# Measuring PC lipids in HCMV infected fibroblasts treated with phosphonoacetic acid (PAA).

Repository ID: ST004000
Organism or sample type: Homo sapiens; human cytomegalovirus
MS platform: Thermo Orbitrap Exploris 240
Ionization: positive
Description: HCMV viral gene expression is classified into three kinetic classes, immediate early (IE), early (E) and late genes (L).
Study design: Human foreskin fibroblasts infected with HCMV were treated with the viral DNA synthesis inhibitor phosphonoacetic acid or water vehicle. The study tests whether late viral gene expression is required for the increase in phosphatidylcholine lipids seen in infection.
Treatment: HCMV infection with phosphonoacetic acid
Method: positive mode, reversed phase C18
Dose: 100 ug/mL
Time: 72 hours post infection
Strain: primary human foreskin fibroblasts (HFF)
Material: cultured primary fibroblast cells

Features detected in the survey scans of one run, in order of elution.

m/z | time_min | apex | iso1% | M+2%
511.8473 | 23.29 | 1.0e5 | - | -
408.7873 | 23.29 | 9.1e4 | - | -
531.8531 | 23.29 | 6.8e4 | - | -
483.8160 | 23.29 | 6.3e4 | - | -
379.0138 | 23.30 | 1.1e5 | - | -
513.8424 | 23.52 | 2.3e5 | - | -
470.8114 | 23.52 | 7.2e4 | - | -
760.5851 | 23.58 | 7.7e4 | - | -
467.8369 | 23.71 | 6.2e4 | - | -
760.5850 | 23.76 | 7.0e4 | - | -
513.8425 | 24.23 | 1.1e5 | - | -
485.8113 | 24.23 | 6.4e4 | - | -
288.9219 | 24.41 | 8.4e4 | - | -
760.5852 | 25.69 | 1.1e5 | - | -
513.8424 | 25.74 | 9.4e4 | - | -
513.8427 | 25.86 | 8.8e4 | - | -
513.8422 | 25.99 | 8.0e4 | 21 | -
217.1071 | 26.50 | 7.7e4 | - | -
587.3663 | 26.50 | 6.3e4 | - | -
274.2740 | 26.52 | 1.3e5 | - | -
290.2690 | 26.54 | 8.4e4 | - | -
317.1724 | 26.54 | 6.4e4 | - | -
277.1797 | 26.55 | 2.2e5 | - | -
295.1903 | 26.55 | 1.0e5 | - | -
238.1671 | 26.55 | 7.0e4 | - | -
631.3925 | 26.57 | 9.3e4 | - | -
587.8683 | 26.57 | 7.5e4 | - | -
221.1172 | 26.58 | 1.2e5 | - | -
1024.6209 | 26.58 | 6.4e4 | 102 | -
543.3400 | 26.60 | 1.4e5 | 68 | -
565.3534 | 26.60 | 1.2e5 | 69 | -
309.2060 | 26.60 | 1.0e5 | - | -
291.1953 | 26.60 | 9.2e4 | - | -
430.8883 | 26.60 | 7.6e4 | - | -
327.0780 | 26.60 | 7.3e4 | - | -
848.5157 | 26.62 | 1.7e5 | 50 | -
980.5942 | 26.62 | 1.1e5 | 65 | -
521.3270 | 26.62 | 8.0e4 | 56 | -
501.4085 | 26.62 | 7.5e4 | - | -
499.3140 | 26.62 | 7.3e4 | - | -
